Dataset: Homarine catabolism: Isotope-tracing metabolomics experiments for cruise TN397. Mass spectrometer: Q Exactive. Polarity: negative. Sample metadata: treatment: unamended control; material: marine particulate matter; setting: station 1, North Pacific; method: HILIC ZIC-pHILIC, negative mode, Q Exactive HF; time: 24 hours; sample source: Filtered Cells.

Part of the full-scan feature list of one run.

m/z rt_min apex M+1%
171.138 1.43 1.6e5 -
96.019 1.43 7.2e4 -
119.043 1.43 6.8e4 -
149.054 1.43 6.7e4 -
137.054 1.43 6.6e4 -
135.019 1.43 6.6e4 -
185.046 1.43 6.2e4 -
181.073 1.43 4.0e4 -
505.230 1.46 4.7e4 -
242.105 1.46 4.0e4 -
403.162 1.47 1.4e5 -
427.092 1.47 8.3e4 -
141.066 1.47 5.5e4 -
243.100 1.49 6.7e4 -
172.070 1.49 5.6e4 -
207.030 1.49 5.1e4 -
160.070 1.49 5.0e4 -
123.549 1.49 4.1e4 -
89.013 1.50 3.8e5 -
213.089 1.50 1.8e5 -
146.046 1.50 1.4e5 -
115.029 1.50 1.3e5 -
142.040 1.50 1.2e5 -
117.020 1.50 1.1e5 -
237.090 1.50 1.0e5 -
288.998 1.50 8.4e4 -
147.056 1.50 7.7e4 -
173.005 1.50 7.5e4 -
176.046 1.50 6.7e4 -
189.089 1.50 6.0e4 -
252.101 1.50 6.0e4 -
129.045 1.50 5.5e4 -
187.098 1.50 5.4e4 -
187.081 1.50 5.4e4 -
255.100 1.50 5.4e4 -
225.077 1.50 5.2e4 -
90.970 1.50 5.1e4 -
185.083 1.52 1.7e5 -
174.067 1.52 1.1e5 -
64.005 1.52 5.3e4 -
